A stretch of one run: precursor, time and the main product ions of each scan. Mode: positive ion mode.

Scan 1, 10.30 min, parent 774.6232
    95.086 : 4
    109.101 : 4
    119.087 : 5
    121.101 : 4
    135.081 : 6
    137.096 : 6
    139.109 : 7
    141.128 : 4
    153.092 : 6
    155.111 : 6
    171.135 : 4
    185.116 : 5
    187.127 : 4
    245.224 : 5
    263.237 : 11
    279.228 : 10
    295.261 : 56
    296.265 : 7
    311.256 : 12
    312.292 : 3
    346.294 : 23
    411.324 : 38
    412.336 : 4
    429.336 : 100
    429.387 : 4
    430.339 : 12
    446.363 : 18
    447.362 : 5

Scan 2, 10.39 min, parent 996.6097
    93.069 : 8
    95.085 : 9
    109.105 : 7
    131.083 : 7
    133.102 : 8
    145.096 : 6
    223.132 : 7
    239.238 : 10
    241.140 : 26
    255.159 : 7
    267.158 : 9
    269.174 : 22
    273.184 : 14
    279.158 : 7
    283.151 : 8
    295.189 : 8
    297.171 : 6
    313.272 : 100
    314.278 : 10
    347.219 : 8
    365.234 : 8
    467.369 : 7
    479.374 : 9
    507.401 : 39
    508.408 : 8
    535.400 : 6
    603.467 : 10
    996.601 : 6

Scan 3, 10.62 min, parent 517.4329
    95.085 : 27
    121.101 : 21
    133.102 : 22
    139.114 : 23
    177.159 : 22
    189.164 : 20
    190.168 : 33
    191.180 : 40
    201.159 : 22
    205.192 : 21
    423.357 : 26
    438.344 : 37
    439.352 : 48
    440.367 : 24
    457.365 : 36
    465.347 : 29
    481.314 : 21
    481.366 : 57
    482.332 : 27
    482.365 : 46
    483.344 : 81
    499.347 : 66
    499.359 : 86
    499.377 : 75
    500.355 : 42
    501.306 : 41
    501.358 : 85
    517.426 : 100

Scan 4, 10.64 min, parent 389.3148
    105.071 : 5
    109.099 : 6
    121.100 : 5
    123.114 : 7
    133.100 : 5
    135.115 : 7
    137.132 : 8
    139.108 : 7
    153.128 : 7
    163.152 : 5
    171.131 : 4
    181.162 : 5
    185.151 : 6
    191.183 : 9
    201.163 : 6
    243.208 : 4
    307.299 : 6
    317.278 : 4
    331.260 : 6
    335.289 : 9
    353.305 : 17
    354.301 : 8
    355.264 : 6
    355.309 : 5
    371.314 : 100
    372.315 : 54
    373.268 : 23
    373.322 : 8

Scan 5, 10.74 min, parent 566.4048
    109.100 : 9
    111.079 : 40
    119.085 : 8
    121.100 : 13
    135.116 : 16
    139.111 : 12
    147.119 : 14
    159.117 : 8
    161.132 : 10
    167.107 : 12
    189.166 : 8
    191.176 : 9
    195.138 : 14
    201.162 : 24
    203.179 : 65
    205.122 : 9
    223.135 : 18
    241.143 : 9
    269.224 : 16
    329.250 : 12
    353.232 : 14
    395.294 : 11
    397.306 : 11
    413.305 : 100
    414.301 : 11
    431.313 : 19
    457.329 : 13
    491.335 : 9

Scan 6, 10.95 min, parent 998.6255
    95.088 : 9
    109.101 : 10
    121.101 : 6
    137.097 : 10
    139.111 : 10
    145.051 : 5
    155.106 : 9
    209.118 : 8
    229.142 : 17
    239.128 : 6
    239.236 : 5
    241.143 : 35
    255.158 : 6
    259.204 : 5
    267.158 : 7
    275.198 : 7
    283.155 : 15
    313.272 : 100
    314.278 : 12
    349.239 : 6
    367.246 : 8
    467.371 : 52
    468.371 : 8
    479.369 : 15
    521.380 : 9
    589.481 : 11
    605.472 : 6
    998.630 : 4

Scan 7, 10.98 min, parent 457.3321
    379.297 : 6
    397.310 : 100
    398.312 : 23
    439.355 : 9
    441.333 : 5
    457.333 : 33

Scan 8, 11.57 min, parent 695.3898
    83.088 : 20
    105.039 : 14
    111.087 : 16
    119.084 : 34
    133.109 : 20
    136.091 : 17
    137.093 : 26
    139.113 : 15
    155.110 : 14
    167.131 : 15
    184.076 : 15
    187.136 : 23
    195.137 : 15
    199.109 : 16
    203.112 : 16
    203.174 : 38
    214.116 : 16
    255.212 : 23
    275.197 : 19
    333.325 : 16
    385.334 : 23
    424.360 : 20
    437.339 : 23
    467.325 : 16
    486.411 : 15
    499.249 : 18
    625.454 : 22
    695.398 : 100

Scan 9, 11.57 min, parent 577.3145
    79.054 : 11
    107.049 : 100
    107.084 : 14
    117.087 : 13
    123.075 : 11
    131.090 : 11
    135.116 : 13
    149.095 : 66
    149.128 : 18
    166.132 : 15
    173.094 : 11
    175.131 : 15
    177.157 : 15
    191.179 : 16
    195.116 : 12
    197.136 : 11
    199.107 : 12
    237.162 : 23
    247.145 : 15
    251.098 : 12
    253.116 : 15
    265.158 : 36
    275.132 : 20
    283.182 : 13
    293.154 : 67
    311.162 : 68
    542.378 : 12
    577.312 : 33

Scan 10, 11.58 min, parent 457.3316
    109.101 : 3
    175.147 : 4
    205.193 : 3
    379.296 : 5
    397.309 : 100
    398.312 : 22
    421.344 : 6
    423.358 : 8
    438.351 : 4
    439.354 : 17
    440.358 : 5
    441.371 : 20
    457.333 : 32

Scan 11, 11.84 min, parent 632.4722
    85.101 : 13
    87.045 : 18
    91.052 : 20
    137.132 : 10
    139.073 : 9
    141.163 : 11
    159.102 : 11
    161.133 : 12
    175.094 : 10
    177.108 : 9
    177.160 : 13
    185.080 : 10
    189.164 : 12
    191.181 : 20
    199.208 : 12
    219.126 : 14
    409.339 : 20
    410.348 : 9
    417.252 : 13
    423.363 : 11
    425.339 : 11
    427.356 : 11
    441.370 : 14
    455.358 : 9
    597.441 : 12
    615.418 : 14
    615.450 : 14
    632.469 : 100

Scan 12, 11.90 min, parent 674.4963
    109.101 : 8
    121.103 : 10
    123.121 : 7
    135.120 : 7
    149.136 : 9
    165.127 : 21
    175.146 : 6
    177.165 : 7
    183.097 : 7
    189.165 : 15
    191.175 : 11
    201.163 : 11
    203.178 : 8
    205.199 : 6
    215.182 : 7
    217.192 : 7
    269.219 : 6
    313.271 : 8
    421.342 : 29
    422.355 : 11
    439.355 : 100
    440.362 : 17
    441.377 : 11
    455.358 : 8
    457.366 : 26
    621.438 : 6
    639.452 : 17
    640.467 : 7

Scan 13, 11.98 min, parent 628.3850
    81.070 : 6
    83.049 : 6
    143.085 : 6
    161.096 : 16
    165.127 : 36
    171.114 : 5
    189.091 : 12
    195.117 : 6
    199.108 : 7
    201.089 : 9
    207.101 : 9
    223.113 : 8
    227.105 : 14
    237.164 : 11
    247.145 : 14
    251.139 : 8
    265.157 : 32
    275.139 : 17
    283.168 : 20
    293.153 : 54
    294.155 : 8
    308.146 : 16
    311.162 : 100
    312.168 : 9
    329.173 : 19
    411.213 : 7
    493.296 : 11
    593.342 : 17

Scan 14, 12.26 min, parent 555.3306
    123.081 : 4
    165.125 : 9
    207.116 : 4
    211.112 : 5
    225.126 : 6
    249.162 : 4
    251.141 : 9
    253.121 : 4
    267.173 : 11
    277.156 : 6
    285.181 : 4
    295.168 : 27
    296.171 : 3
    313.179 : 100
    314.180 : 10
    355.187 : 3
    555.330 : 21

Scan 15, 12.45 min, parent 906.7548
    427.356 : 4
    445.366 : 15
    446.371 : 3
    462.393 : 100
    463.394 : 25

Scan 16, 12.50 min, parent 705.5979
    95.085 : 16
    107.085 : 9
    109.101 : 14
    119.085 : 12
    121.101 : 17
    123.117 : 7
    133.101 : 11
    135.117 : 14
    147.116 : 14
    149.132 : 18
    159.117 : 10
    161.132 : 20
    163.148 : 15
    175.148 : 26
    177.163 : 9
    187.146 : 7
    189.163 : 19
    191.179 : 100
    192.183 : 13
    203.178 : 18
    207.174 : 13
    217.194 : 15
    383.328 : 9
    425.378 : 8
    441.372 : 80
    442.374 : 22
    459.382 : 34
    460.385 : 10

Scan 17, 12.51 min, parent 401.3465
    95.088 : 5
    109.101 : 100
    110.103 : 3
    121.100 : 3
    127.112 : 6
    133.100 : 4
    147.119 : 4
    149.133 : 4
    159.116 : 6
    161.132 : 10
    163.148 : 8
    175.147 : 9
    177.166 : 6
    179.140 : 4
    187.150 : 4
    189.164 : 5
    191.181 : 12
    193.161 : 8
    201.166 : 4
    203.178 : 7
    207.173 : 8
    217.196 : 3
    239.233 : 6
    365.337 : 16
    383.329 : 43
    384.334 : 8
    385.304 : 9

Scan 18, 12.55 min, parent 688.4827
    95.086 : 20
    107.086 : 18
    109.101 : 29
    119.085 : 15
    121.101 : 34
    123.116 : 26
    133.100 : 20
    135.116 : 22
    147.116 : 18
    149.132 : 29
    159.116 : 17
    161.132 : 24
    163.147 : 19
    175.148 : 31
    177.163 : 35
    189.162 : 33
    191.178 : 73
    201.164 : 19
    203.179 : 29
    217.194 : 16
    271.168 : 16
    313.269 : 65
    409.344 : 52
    427.356 : 100
    439.357 : 16
    441.369 : 55
    453.333 : 16
    471.344 : 21

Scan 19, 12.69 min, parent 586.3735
    159.078 : 10
    171.115 : 13
    175.074 : 13
    179.141 : 22
    185.094 : 8
    197.098 : 8
    197.134 : 8
    199.111 : 11
    209.097 : 8
    211.110 : 10
    225.127 : 15
    227.105 : 8
    235.110 : 8
    237.126 : 17
    239.107 : 18
    239.137 : 9
    249.160 : 17
    253.120 : 15
    257.123 : 11
    265.155 : 11
    267.173 : 64
    277.157 : 25
    285.182 : 16
    295.167 : 100
    296.169 : 11
    313.177 : 68
    337.179 : 20
    355.188 : 19

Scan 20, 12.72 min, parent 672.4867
    95.086 : 74
    107.085 : 52
    109.103 : 45
    119.085 : 42
    121.101 : 77
    131.088 : 37
    147.116 : 48
    149.092 : 42
    149.130 : 55
    159.117 : 39
    173.134 : 50
    175.145 : 49
    187.148 : 40
    189.164 : 45
    191.179 : 50
    203.178 : 61
    205.194 : 48
    217.158 : 52
    217.192 : 49
    229.143 : 42
    269.178 : 51
    407.367 : 100
    419.340 : 42
    421.349 : 76
    437.339 : 58
    439.354 : 65
    441.367 : 97
    442.376 : 43

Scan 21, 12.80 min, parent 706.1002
    95.085 : 3
    109.101 : 5
    123.116 : 5
    137.132 : 4
    215.179 : 3
    227.180 : 4
    229.194 : 12
    241.193 : 6
    247.205 : 20
    248.208 : 4
    259.204 : 10
    273.220 : 4
    407.365 : 5
    425.377 : 57
    426.380 : 22
    441.372 : 100
    442.375 : 37
    443.377 : 6

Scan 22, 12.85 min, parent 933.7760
    229.194 : 6
    247.205 : 13
    259.204 : 7
    407.366 : 3
    425.377 : 55
    426.380 : 7
    439.357 : 4
    441.372 : 100
    442.376 : 15
    457.365 : 12
    458.369 : 4

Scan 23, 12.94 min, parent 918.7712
    95.086 : 6
    109.100 : 10
    123.117 : 8
    135.116 : 9
    147.117 : 9
    149.131 : 10
    161.131 : 11
    163.147 : 8
    191.178 : 16
    203.178 : 15
    205.193 : 10
    215.178 : 9
    217.194 : 10
    227.178 : 7
    229.195 : 16
    241.196 : 10
    247.204 : 14
    259.205 : 9
    365.316 : 11
    383.329 : 38
    384.332 : 11
    407.365 : 7
    423.357 : 7
    425.376 : 25
    441.371 : 100
    442.375 : 35
    443.376 : 9
    460.408 : 6

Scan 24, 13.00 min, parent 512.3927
    113.135 : 5
    121.101 : 7
    125.059 : 8
    127.075 : 9
    135.081 : 6
    138.056 : 21
    139.074 : 6
    145.100 : 10
    147.116 : 5
    155.092 : 7
    157.100 : 9
    166.049 : 100
    167.052 : 20
    173.096 : 12
    175.110 : 6
    189.126 : 5
    197.133 : 10
    210.074 : 9
    215.142 : 8
    233.154 : 18
    267.155 : 16
    323.327 : 7
    351.320 : 7
    453.340 : 6
    477.358 : 36
    478.365 : 6
    495.379 : 11
    512.385 : 30

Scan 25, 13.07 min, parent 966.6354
    95.086 : 4
    145.050 : 5
    149.131 : 5
    163.062 : 5
    177.158 : 4
    229.138 : 7
    243.207 : 16
    261.221 : 38
    262.222 : 4
    269.176 : 7
    277.213 : 9
    313.272 : 100
    313.315 : 4
    314.276 : 11
    335.256 : 42
    336.258 : 6
    351.249 : 5
    373.179 : 4
    413.209 : 4
    467.367 : 21
    468.371 : 5
    507.402 : 37
    508.402 : 6
    573.486 : 14
    589.485 : 5
    591.494 : 46
    592.498 : 15
    611.422 : 4

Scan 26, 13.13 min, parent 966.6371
    127.037 : 4
    145.051 : 10
    149.132 : 6
    151.114 : 3
    163.060 : 6
    163.146 : 4
    243.211 : 13
    245.136 : 5
    261.219 : 53
    262.220 : 5
    269.173 : 29
    270.174 : 4
    277.215 : 4
    313.273 : 100
    314.274 : 12
    335.256 : 41
    336.263 : 6
    351.250 : 14
    507.403 : 56
    508.405 : 10
    573.487 : 13
    574.495 : 4
    589.476 : 7
    590.479 : 4
    591.495 : 58
    592.500 : 13

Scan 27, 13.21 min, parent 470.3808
    95.086 : 4
    109.100 : 5
    123.117 : 4
    131.033 : 6
    137.132 : 4
    305.319 : 4
    323.330 : 100
    324.333 : 18
    435.325 : 5
    453.334 : 16
    454.337 : 4

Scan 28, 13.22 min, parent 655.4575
    95.085 : 2
    107.086 : 2
    109.103 : 5
    145.100 : 2
    149.131 : 2
    173.134 : 3
    181.087 : 4
    187.149 : 4
    199.145 : 2
    201.124 : 2
    201.165 : 2
    203.177 : 3
    215.181 : 2
    217.190 : 3
    219.172 : 3
    243.172 : 3
    313.276 : 5
    336.179 : 6
    407.359 : 3
    421.345 : 5
    423.364 : 2
    439.350 : 6
    511.347 : 2
    621.447 : 8
    622.459 : 2
    637.446 : 3
    639.425 : 10
    655.454 : 100

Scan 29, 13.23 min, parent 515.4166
    95.085 : 19
    135.116 : 14
    137.137 : 19
    145.101 : 19
    151.075 : 11
    157.049 : 11
    163.111 : 12
    175.062 : 14
    189.161 : 12
    191.181 : 27
    201.162 : 12
    203.179 : 16
    249.183 : 16
    323.325 : 13
    325.283 : 16
    325.305 : 15
    419.330 : 13
    421.345 : 55
    433.367 : 17
    437.337 : 38
    438.339 : 21
    439.355 : 65
    479.372 : 36
    481.363 : 33
    497.364 : 100
    498.362 : 57
    499.376 : 57
    515.412 : 75

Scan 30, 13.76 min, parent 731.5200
    83.088 : 28
    97.068 : 56
    117.090 : 35
    153.124 : 35
    163.144 : 47
    165.122 : 31
    173.135 : 30
    189.165 : 42
    191.181 : 85
    201.162 : 42
    203.143 : 33
    215.138 : 33
    217.198 : 63
    229.140 : 28
    269.230 : 30
    295.240 : 33
    311.144 : 39
    368.297 : 29
    403.330 : 52
    407.355 : 30
    421.342 : 100
    422.343 : 38
    425.337 : 38
    437.335 : 61
    441.373 : 42
    442.379 : 34
    455.349 : 75
    621.454 : 33

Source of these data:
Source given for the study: eudicotyledons
Mass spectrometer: Maxis II q-TOF
Preparation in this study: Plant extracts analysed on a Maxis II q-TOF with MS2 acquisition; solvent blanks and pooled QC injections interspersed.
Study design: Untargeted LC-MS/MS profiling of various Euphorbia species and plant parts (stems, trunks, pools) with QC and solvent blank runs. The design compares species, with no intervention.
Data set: Various plant parts
Tags: Euphorbia, LC-MS
